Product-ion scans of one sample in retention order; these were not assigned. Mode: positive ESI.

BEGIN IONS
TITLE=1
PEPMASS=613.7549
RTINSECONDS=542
87.050 21
115.079 22
117.096 45
133.090 30
175.136 37
177.115 34
233.177 20
313.198 29
331.209 21
349.181 20
389.250 46
447.293 47
505.336 39
563.374 31
581.352 24
610.732 25
611.392 100
611.891 55
END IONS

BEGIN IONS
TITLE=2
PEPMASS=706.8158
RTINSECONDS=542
87.049 36
89.066 34
99.084 30
115.080 29
117.095 100
133.089 91
144.084 32
157.126 53
175.138 69
177.116 68
233.175 42
405.249 34
505.336 41
649.100 36
670.459 29
670.970 29
703.455 44
703.785 38
END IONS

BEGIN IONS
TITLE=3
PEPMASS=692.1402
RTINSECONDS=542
99.085 39
115.080 45
117.096 100
133.090 66
157.126 46
175.138 74
177.117 49
233.181 29
349.187 30
371.238 29
389.250 41
447.295 51
505.341 44
634.432 38
679.464 32
688.784 41
689.117 45
689.451 39
END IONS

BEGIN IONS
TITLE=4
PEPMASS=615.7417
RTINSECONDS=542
115.078 4
117.096 12
133.091 10
175.136 8
233.178 7
331.212 6
349.188 8
360.213 4
371.244 5
389.253 16
407.228 8
418.259 4
447.286 13
448.299 6
505.332 15
563.376 12
581.352 8
615.742 100
END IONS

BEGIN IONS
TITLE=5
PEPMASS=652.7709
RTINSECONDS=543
87.050 26
103.044 34
115.081 79
117.095 100
133.091 38
175.136 63
233.179 35
389.247 32
391.236 26
447.290 37
476.284 25
505.330 29
630.083 24
630.421 50
649.431 54
649.754 68
650.095 46
650.423 36
END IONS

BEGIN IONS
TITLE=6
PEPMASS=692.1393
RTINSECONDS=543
87.048 34
99.086 49
115.079 62
117.096 100
133.090 76
157.127 40
175.137 80
177.116 49
233.178 52
447.291 41
505.335 51
563.372 32
621.429 31
679.460 52
681.440 36
688.781 41
689.117 62
689.446 40
END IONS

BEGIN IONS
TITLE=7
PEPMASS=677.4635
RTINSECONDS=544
89.066 67
99.085 46
108.091 31
115.081 38
117.094 97
133.090 98
157.126 42
166.096 31
175.136 100
177.115 68
233.182 34
463.296 32
505.331 36
651.426 32
667.430 32
674.111 72
674.449 77
674.774 50
END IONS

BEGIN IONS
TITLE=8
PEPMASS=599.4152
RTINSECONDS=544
87.048 38
115.078 31
117.096 82
133.090 54
175.136 65
233.176 37
305.156 34
313.201 35
331.212 36
363.203 33
389.255 100
447.295 91
448.295 31
505.334 69
563.377 31
595.370 48
596.056 41
596.392 64
END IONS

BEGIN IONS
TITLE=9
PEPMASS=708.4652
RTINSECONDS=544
87.049 7
89.066 6
99.086 6
108.091 5
115.080 6
117.095 13
133.091 14
166.094 5
175.137 12
389.255 7
447.294 10
505.332 9
648.777 5
649.114 5
679.458 8
706.466 18
706.767 7
708.466 100
END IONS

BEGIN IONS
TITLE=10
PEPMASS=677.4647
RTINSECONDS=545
89.065 38
99.086 47
115.080 55
117.095 100
133.091 67
144.083 30
157.126 43
175.136 81
177.116 48
233.178 31
389.252 36
447.300 36
505.334 27
563.373 38
593.385 28
653.405 27
674.100 36
674.450 63
END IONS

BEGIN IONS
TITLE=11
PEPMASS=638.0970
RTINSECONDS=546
87.049 88
99.085 31
103.044 27
115.080 30
117.095 80
133.090 62
175.137 83
233.177 62
389.254 45
447.293 71
505.337 56
563.375 42
621.421 32
634.737 47
635.080 100
635.147 80
635.423 62
636.155 47
END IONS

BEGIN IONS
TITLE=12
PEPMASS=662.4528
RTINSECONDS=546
87.049 24
99.085 38
115.080 26
117.095 72
133.091 67
157.125 30
175.137 55
177.114 30
233.180 28
389.254 37
447.289 32
563.375 36
593.388 23
659.436 100
659.763 70
659.944 37
660.103 29
660.436 37
END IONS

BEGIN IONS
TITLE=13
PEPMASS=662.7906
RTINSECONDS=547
89.065 38
99.087 55
115.081 43
117.096 100
133.092 54
157.126 28
175.138 57
177.115 27
233.179 26
389.252 33
447.297 40
505.334 33
563.376 25
595.376 28
659.432 55
659.767 51
660.105 48
660.432 28
END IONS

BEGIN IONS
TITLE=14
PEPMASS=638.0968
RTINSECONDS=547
87.049 55
103.045 17
117.096 37
157.127 24
175.136 37
233.178 22
389.257 27
447.291 27
454.270 18
505.335 22
563.379 17
621.420 19
634.753 69
635.090 100
635.143 24
635.430 62
635.756 32
636.070 17
END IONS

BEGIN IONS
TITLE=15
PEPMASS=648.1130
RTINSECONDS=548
87.049 54
89.064 31
115.082 40
117.096 99
133.092 62
175.137 58
177.115 42
233.179 46
389.253 42
419.268 31
447.298 49
505.340 42
563.379 35
579.372 31
644.758 65
645.094 100
645.422 60
645.760 42
END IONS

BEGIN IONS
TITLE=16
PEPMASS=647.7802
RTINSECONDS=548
87.050 38
89.065 32
99.087 31
115.080 26
117.095 100
133.091 43
157.126 27
175.138 53
177.116 30
233.180 37
319.175 27
389.249 38
447.288 46
505.333 34
563.372 26
644.758 63
645.096 47
645.441 26
END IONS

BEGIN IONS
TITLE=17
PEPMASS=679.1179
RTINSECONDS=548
99.085 5
115.081 6
117.096 14
133.090 7
157.125 5
175.136 14
233.176 5
389.251 9
447.295 11
481.263 5
505.340 10
539.308 6
563.381 8
571.362 5
621.421 8
655.390 6
677.410 11
679.117 100
END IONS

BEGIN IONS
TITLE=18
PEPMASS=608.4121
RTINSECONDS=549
81.037 29
87.048 34
117.096 95
175.138 28
313.201 41
331.210 37
371.247 31
389.256 67
410.244 30
447.296 65
497.298 28
505.337 33
563.377 48
590.730 30
605.394 100
605.721 48
606.068 34
606.400 38
END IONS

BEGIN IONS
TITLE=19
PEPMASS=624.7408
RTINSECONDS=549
87.049 5
99.085 5
117.096 14
157.125 7
175.136 8
233.181 4
313.199 4
331.214 6
389.254 15
403.244 5
447.295 16
505.343 9
548.335 4
563.378 6
609.348 5
621.419 12
622.035 13
624.739 100
END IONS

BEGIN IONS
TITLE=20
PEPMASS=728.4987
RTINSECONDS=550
99.086 3
117.095 8
133.090 3
157.109 3
157.126 2
175.136 5
186.128 3
233.180 3
313.202 3
331.212 3
389.253 6
447.291 7
505.336 6
563.379 6
564.381 2
621.418 4
679.458 5
728.499 100
END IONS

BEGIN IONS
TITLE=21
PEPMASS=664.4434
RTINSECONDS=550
117.095 14
133.090 8
157.126 5
175.136 7
233.178 6
389.253 13
433.263 7
437.236 6
447.292 15
491.308 7
495.277 6
505.336 9
520.332 5
563.376 11
607.391 6
611.362 6
621.417 7
664.439 100
END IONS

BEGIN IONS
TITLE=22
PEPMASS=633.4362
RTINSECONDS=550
87.049 72
89.065 36
99.085 35
117.095 100
133.089 65
157.126 45
175.137 65
331.212 44
377.217 35
389.250 79
447.294 75
505.334 49
563.375 44
621.419 47
630.084 58
630.417 71
630.749 63
631.910 58
END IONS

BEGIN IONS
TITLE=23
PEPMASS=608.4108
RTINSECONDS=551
87.049 26
117.095 56
133.089 23
157.126 32
175.137 50
233.178 26
313.200 31
371.242 34
389.257 55
391.197 26
447.291 63
448.296 23
505.334 33
563.374 26
605.402 100
605.729 72
606.071 38
606.401 26
END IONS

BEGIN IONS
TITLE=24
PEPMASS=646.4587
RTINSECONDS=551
99.086 32
117.096 63
133.091 42
157.126 35
175.138 100
233.180 31
389.253 69
393.210 46
411.244 33
447.293 89
505.334 41
563.383 60
621.418 48
625.380 39
643.727 35
644.083 95
644.419 95
644.754 86
END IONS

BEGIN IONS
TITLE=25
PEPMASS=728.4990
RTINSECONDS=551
99.084 3
117.096 9
133.091 3
157.108 3
157.126 3
175.136 4
186.128 3
233.178 3
313.201 2
331.212 2
389.253 6
447.294 6
505.335 7
563.374 6
621.417 4
679.461 4
726.793 2
728.499 100
END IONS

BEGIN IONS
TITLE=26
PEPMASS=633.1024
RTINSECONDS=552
87.049 37
89.064 27
99.083 33
117.095 100
133.090 53
157.126 36
175.137 75
177.117 35
331.206 32
349.184 27
389.250 51
419.262 24
447.295 80
505.334 74
563.381 52
621.421 40
630.079 65
630.417 34
END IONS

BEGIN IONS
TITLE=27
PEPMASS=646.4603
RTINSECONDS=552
89.065 23
99.085 24
117.096 31
133.089 29
157.127 18
175.136 40
371.241 25
389.251 38
393.212 25
447.293 44
498.306 19
505.332 23
563.374 34
621.417 22
643.411 22
644.087 100
644.417 91
644.755 68
END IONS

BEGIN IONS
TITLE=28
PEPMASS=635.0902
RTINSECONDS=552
117.096 11
133.090 7
175.137 7
233.178 5
313.200 4
331.210 5
389.252 12
418.257 5
447.293 17
505.333 11
563.375 11
581.352 5
621.416 8
631.910 5
632.162 8
632.407 6
632.667 4
635.088 100
END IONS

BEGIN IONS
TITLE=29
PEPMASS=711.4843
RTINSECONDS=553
87.048 27
99.086 61
115.080 40
117.096 100
133.089 50
144.082 33
157.127 64
166.095 39
175.136 69
177.116 56
233.180 28
521.331 30
623.399 24
637.414 24
639.394 26
708.122 56
708.465 81
708.796 46
END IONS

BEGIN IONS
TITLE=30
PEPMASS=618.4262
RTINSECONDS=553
99.085 37
115.080 33
117.095 100
133.090 45
157.126 33
175.136 95
177.117 43
233.179 58
313.202 33
331.213 47
363.205 44
389.255 84
447.293 80
505.338 68
563.376 45
595.370 52
615.411 60
615.736 41
END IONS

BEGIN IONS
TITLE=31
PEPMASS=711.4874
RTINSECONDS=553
87.050 36
89.064 32
99.086 39
115.080 27
117.096 92
133.091 58
144.082 40
157.126 57
166.093 30
175.136 100
177.117 29
188.109 26
233.177 31
393.212 32
505.333 29
535.349 26
708.131 35
708.465 66
END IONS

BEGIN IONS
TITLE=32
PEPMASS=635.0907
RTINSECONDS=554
99.086 4
117.096 10
175.138 6
233.179 5
313.201 5
351.228 4
389.252 13
407.227 4
418.257 5
447.290 14
476.295 4
505.334 12
563.376 9
564.384 4
621.420 6
622.424 4
632.400 5
635.089 100
END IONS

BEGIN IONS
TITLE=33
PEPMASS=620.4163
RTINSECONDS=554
117.095 10
133.090 5
175.136 5
233.176 6
313.200 4
331.212 5
363.202 4
371.243 4
389.254 9
396.242 5
447.296 12
505.333 7
512.332 4
541.347 4
563.377 9
595.371 4
617.723 4
620.412 100
END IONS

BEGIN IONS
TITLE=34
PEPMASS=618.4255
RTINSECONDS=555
89.065 32
117.095 92
133.089 57
157.127 34
175.136 73
177.114 40
233.176 35
313.202 47
363.201 41
389.253 63
421.240 30
447.292 67
479.284 47
505.338 100
563.373 55
615.066 43
615.407 66
615.738 34
END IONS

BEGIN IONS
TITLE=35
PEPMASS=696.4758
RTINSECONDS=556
87.050 35
89.064 39
99.085 32
115.080 42
117.096 100
133.090 68
157.127 36
175.137 58
177.115 26
405.247 25
447.291 39
505.329 27
563.379 32
693.453 63
693.791 48
694.124 34
694.452 25
696.466 38
END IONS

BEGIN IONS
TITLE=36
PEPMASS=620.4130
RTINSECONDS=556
117.096 12
133.090 5
175.136 10
233.176 5
305.161 5
313.203 6
331.208 5
363.203 5
389.253 14
447.294 12
448.299 5
483.303 5
505.339 11
512.326 5
563.379 11
595.362 7
617.724 4
620.412 100
END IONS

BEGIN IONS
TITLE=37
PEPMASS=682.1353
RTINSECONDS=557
87.049 55
89.065 63
99.084 50
115.079 42
117.096 100
133.090 71
157.126 57
175.135 77
177.116 39
233.174 39
389.255 40
447.294 64
535.344 35
621.408 31
678.780 35
679.112 93
679.450 80
679.686 31
END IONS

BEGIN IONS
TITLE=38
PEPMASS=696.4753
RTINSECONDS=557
89.065 32
99.085 59
115.080 33
117.095 100
133.090 65
157.127 47
175.135 90
233.179 43
389.249 34
447.293 46
505.332 48
563.374 34
621.418 33
655.389 31
692.785 37
693.117 65
693.450 61
696.467 42
END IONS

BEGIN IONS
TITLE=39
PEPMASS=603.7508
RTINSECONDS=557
115.080 31
117.096 78
133.090 32
151.090 32
157.125 36
175.135 42
331.214 38
377.216 47
389.251 96
432.272 27
447.292 100
461.292 35
493.303 29
505.335 63
551.334 48
563.376 46
600.393 41
600.729 63
END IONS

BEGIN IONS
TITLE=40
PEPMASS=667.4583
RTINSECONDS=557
87.050 65
89.064 32
115.081 31
117.095 77
133.089 46
157.127 32
175.135 60
233.178 38
389.252 24
419.262 30
447.292 26
505.335 38
563.378 26
637.407 24
664.110 68
664.440 100
664.768 58
665.113 29
END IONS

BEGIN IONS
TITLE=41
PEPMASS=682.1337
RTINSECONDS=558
89.064 28
115.079 44
117.095 100
133.089 52
157.126 39
175.137 82
177.116 35
233.179 44
389.249 30
437.241 25
447.296 48
505.332 59
563.376 40
621.414 38
678.773 33
679.115 51
679.445 67
680.458 28
END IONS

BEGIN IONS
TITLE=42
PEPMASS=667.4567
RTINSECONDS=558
87.049 53
99.085 44
115.080 38
117.095 100
133.089 45
157.126 30
175.137 82
233.176 38
447.296 28
463.280 25
505.336 25
563.380 32
565.358 25
621.412 27
664.105 46
664.439 67
664.774 41
665.104 33
END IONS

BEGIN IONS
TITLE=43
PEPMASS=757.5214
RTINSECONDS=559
115.079 5
117.095 14
157.107 4
157.125 5
175.137 11
186.129 6
215.149 4
233.178 7
331.211 4
389.252 9
447.293 10
467.312 4
505.335 12
563.378 11
621.419 9
679.462 9
737.499 5
757.521 100
END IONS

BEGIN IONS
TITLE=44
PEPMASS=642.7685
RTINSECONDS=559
117.095 50
133.091 30
157.123 29
175.136 48
331.215 17
389.248 32
447.294 44
461.278 24
505.336 39
563.376 21
620.077 22
620.413 24
621.416 29
639.419 85
639.757 100
640.092 60
640.417 79
640.915 35
END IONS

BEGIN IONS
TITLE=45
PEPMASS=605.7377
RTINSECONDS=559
87.048 5
117.095 11
133.091 5
157.125 6
175.136 5
345.214 6
389.253 11
403.247 7
432.273 5
435.258 7
447.291 13
461.293 4
490.314 4
505.335 11
551.339 5
563.373 6
603.407 10
605.736 100
END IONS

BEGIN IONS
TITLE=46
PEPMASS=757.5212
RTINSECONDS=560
99.085 4
115.079 4
117.095 13
157.109 4
157.125 4
175.136 10
186.127 4
233.176 6
389.252 10
447.294 12
505.336 10
506.337 3
563.378 9
621.418 8
679.459 7
680.462 3
737.501 7
757.520 100
END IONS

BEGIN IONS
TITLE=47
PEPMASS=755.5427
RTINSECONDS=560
99.085 32
115.080 25
117.096 100
157.126 39
175.136 79
186.127 31
215.150 20
233.178 40
313.200 20
331.210 19
389.253 60
447.293 67
505.335 65
563.376 53
621.419 60
622.419 19
679.461 44
737.502 28
END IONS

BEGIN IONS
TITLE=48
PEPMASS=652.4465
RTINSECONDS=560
89.064 29
115.081 38
117.096 88
133.091 38
157.125 33
175.135 66
177.116 41
233.178 36
389.253 45
447.290 34
505.334 43
563.379 39
621.413 31
648.941 34
649.428 100
649.760 60
650.099 54
650.424 34
END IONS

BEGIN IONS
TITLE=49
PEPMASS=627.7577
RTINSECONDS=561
87.049 29
115.079 23
117.096 72
133.090 34
157.125 36
175.137 36
233.179 43
371.244 23
389.252 52
439.276 22
447.295 71
505.336 36
563.380 48
621.413 24
624.404 27
624.747 93
625.079 100
625.418 48
END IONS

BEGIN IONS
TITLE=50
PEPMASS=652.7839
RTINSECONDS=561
87.049 39
89.066 46
99.085 35
115.081 31
117.096 100
133.090 45
157.127 31
175.136 62
177.117 33
389.253 54
447.285 51
505.335 58
563.375 49
621.414 40
639.395 45
649.428 43
649.763 46
650.094 46
END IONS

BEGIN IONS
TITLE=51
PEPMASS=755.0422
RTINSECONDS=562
99.085 20
115.079 29
117.096 100
157.109 29
157.126 43
175.136 91
186.128 49
233.178 50
331.212 25
389.252 69
447.295 71
505.334 63
506.337 24
563.377 60
564.380 21
621.422 54
679.458 42
737.506 23
END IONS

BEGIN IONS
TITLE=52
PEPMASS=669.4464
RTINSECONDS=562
87.049 7
99.086 6
115.080 6
117.095 15
133.091 6
157.126 6
175.136 10
186.127 6
331.208 7
389.251 12
393.211 8
447.292 14
498.311 6
505.335 13
527.334 6
563.378 10
621.413 7
669.443 100
END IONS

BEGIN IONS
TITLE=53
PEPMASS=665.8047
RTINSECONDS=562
87.048 15
115.079 17
117.095 39
133.089 20
157.126 17
175.137 31
233.179 16
331.210 16
389.254 34
393.210 26
440.266 15
447.295 31
505.332 29
563.376 26
621.416 23
663.434 100
663.766 100
664.101 67
END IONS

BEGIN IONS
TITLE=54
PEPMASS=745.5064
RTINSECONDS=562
87.049 29
99.086 34
115.079 26
117.095 100
133.089 23
157.127 33
175.136 68
177.117 24
186.128 24
233.178 42
389.250 40
447.294 42
505.334 35
563.377 31
621.421 18
679.459 24
742.151 21
745.509 31
END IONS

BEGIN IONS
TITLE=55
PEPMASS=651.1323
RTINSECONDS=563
87.050 33
117.095 81
133.090 50
175.138 60
233.176 29
313.201 30
331.212 35
389.251 86
447.291 100
505.331 62
563.373 64
621.418 58
639.394 31
648.432 30
648.687 45
648.756 98
649.092 95
649.430 70
END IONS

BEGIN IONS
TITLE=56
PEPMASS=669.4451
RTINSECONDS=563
87.050 7
117.096 16
133.091 7
175.138 8
186.129 5
313.202 8
331.209 6
389.253 13
393.213 7
440.267 6
447.293 21
469.292 8
505.335 15
527.336 7
563.378 12
621.417 9
625.379 8
669.443 100
END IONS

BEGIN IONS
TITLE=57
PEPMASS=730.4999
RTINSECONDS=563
87.050 20
99.086 46
115.080 40
117.095 73
133.091 46
157.126 45
175.135 55
177.117 35
233.178 35
651.425 20
667.417 23
726.808 22
727.137 53
727.481 100
727.815 55
728.150 26
728.499 50
728.997 51
END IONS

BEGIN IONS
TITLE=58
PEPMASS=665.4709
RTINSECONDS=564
87.049 9
99.085 9
117.096 21
133.090 13
175.137 19
389.252 17
393.210 8
447.292 19
505.335 16
563.377 13
621.419 11
625.383 10
639.422 15
639.758 15
640.098 11
662.734 8
663.432 100
663.768 88
END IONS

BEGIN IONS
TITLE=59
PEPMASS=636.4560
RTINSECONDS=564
99.086 42
117.096 100
133.091 51
175.136 77
233.178 35
331.213 30
389.252 65
421.242 37
447.294 82
483.308 32
505.336 93
563.375 52
595.372 34
621.424 44
622.419 30
634.080 51
634.413 59
634.750 71
END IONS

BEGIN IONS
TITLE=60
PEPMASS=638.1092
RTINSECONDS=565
99.085 48
115.080 51
117.096 81
133.090 36
175.136 66
186.128 31
233.177 37
389.251 86
447.295 100
483.302 30
505.335 75
563.376 51
621.421 60
634.758 40
635.087 33
635.418 55
635.664 54
635.910 49
END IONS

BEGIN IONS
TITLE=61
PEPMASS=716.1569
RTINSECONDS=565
87.050 45
89.066 47
99.085 53
115.079 44
117.095 100
133.090 87
157.127 60
175.136 77
177.116 40
393.215 34
447.288 32
563.376 31
653.408 33
683.431 31
712.462 46
712.802 75
713.141 73
713.466 93
END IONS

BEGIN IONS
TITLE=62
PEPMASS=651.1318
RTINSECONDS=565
117.095 24
133.091 17
175.137 22
349.186 15
371.243 10
389.248 24
447.292 30
505.336 28
563.379 26
621.418 15
625.089 11
639.390 12
648.439 17
648.687 18
648.757 89
648.940 13
649.093 100
649.426 57
END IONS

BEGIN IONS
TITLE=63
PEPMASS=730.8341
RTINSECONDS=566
87.050 32
89.066 29
99.085 46
117.095 85
133.090 52
157.127 38
175.138 77
177.117 43
233.180 27
447.291 41
505.337 33
563.378 37
727.141 75
727.476 100
727.813 80
728.140 33
728.481 51
729.000 28
END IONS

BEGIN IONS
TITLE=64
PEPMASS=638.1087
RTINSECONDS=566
117.095 72
133.090 45
157.125 39
175.136 62
233.177 34
313.201 42
389.252 68
425.256 40
447.294 97
454.288 35
505.335 100
563.375 69
595.367 34
621.419 55
634.746 72
635.085 55
635.416 42
635.661 55
END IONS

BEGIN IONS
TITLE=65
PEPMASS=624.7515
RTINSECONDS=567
99.085 4
117.095 10
133.091 6
157.126 4
175.136 6
345.213 4
377.219 4
389.251 9
403.251 5
447.295 11
448.297 4
505.335 9
551.341 4
563.375 6
609.387 5
621.418 5
622.420 4
624.750 100
END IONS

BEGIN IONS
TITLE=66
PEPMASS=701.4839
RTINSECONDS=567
89.064 10
99.085 8
117.095 29
133.090 21
157.126 15
175.137 19
177.115 12
233.179 9
377.217 8
447.293 12
563.371 8
697.436 8
698.129 20
698.456 100
698.802 16
698.954 69
699.460 38
699.957 15
END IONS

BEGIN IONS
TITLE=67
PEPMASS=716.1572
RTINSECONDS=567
87.050 23
99.086 30
115.081 38
117.096 100
133.090 47
157.127 27
166.095 24
175.135 71
177.115 40
389.251 34
447.292 43
505.334 39
563.377 37
621.414 26
712.461 62
712.804 63
713.138 44
713.460 38
END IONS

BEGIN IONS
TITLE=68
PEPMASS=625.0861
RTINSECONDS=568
117.096 11
133.090 4
175.136 5
313.200 6
331.209 4
371.245 4
377.218 5
389.253 10
432.274 5
447.294 12
490.314 6
505.335 9
551.343 6
563.377 8
609.380 5
621.417 6
622.027 4
625.084 100
END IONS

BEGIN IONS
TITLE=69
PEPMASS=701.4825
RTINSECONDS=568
99.085 18
115.080 17
117.095 43
133.091 25
175.136 32
177.117 18
233.179 19
389.248 16
447.292 21
505.339 14
549.354 13
697.788 15
698.128 18
698.455 100
698.796 23
698.955 64
699.454 36
699.962 17
END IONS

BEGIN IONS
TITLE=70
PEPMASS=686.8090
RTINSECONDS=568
87.049 49
89.064 34
115.080 51
117.096 96
133.091 40
157.127 33
175.137 58
177.116 47
391.238 32
447.290 36
505.328 37
683.447 100
683.783 96
684.118 37
684.460 40
684.717 37
684.967 73
685.214 83
END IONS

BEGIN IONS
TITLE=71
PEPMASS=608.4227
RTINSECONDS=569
87.049 29
117.096 100
133.090 28
157.128 29
175.136 55
313.202 32
389.253 79
390.258 25
391.229 31
447.294 81
449.274 30
468.306 29
497.324 31
505.335 60
563.378 52
565.357 31
605.070 29
605.400 44
END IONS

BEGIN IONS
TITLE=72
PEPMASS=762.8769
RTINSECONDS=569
117.095 100
175.137 81
233.179 48
380.248 43
389.254 44
409.270 63
438.290 65
447.294 72
467.310 71
496.332 65
496.835 33
505.334 60
525.354 48
554.375 42
563.378 60
621.417 43
679.458 63
737.501 71
END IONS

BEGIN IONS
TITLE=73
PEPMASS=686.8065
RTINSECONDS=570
87.050 33
89.064 34
99.085 36
117.095 100
133.090 59
157.126 43
175.136 69
233.176 32
389.252 33
447.291 44
477.303 33
505.333 44
563.375 33
683.448 65
683.785 65
684.459 35
684.961 51
685.218 88
END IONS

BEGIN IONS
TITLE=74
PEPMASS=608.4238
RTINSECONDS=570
115.079 38
117.095 71
157.125 39
175.136 63
177.118 38
233.177 40
331.212 45
371.241 35
389.253 100
391.232 44
447.295 97
505.335 95
507.317 40
563.380 68
565.360 35
605.064 71
605.401 65
605.739 51
END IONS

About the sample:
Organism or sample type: Mus musculus
Acquired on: impact
Sample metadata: extract: 50% methanol; method: LC-MS C18 positive ESI, maXis Impact; health: Chagas disease (infected); time: day 14 post-infection; infection phase: post; treatment: Trypanosoma cruzi infection (CL+Luc); latitude and longitude as deposited: 32.84 N, 117.26 W; material: feces
Tags: Chagas, fecal, Trypanosoma cruzi
Repository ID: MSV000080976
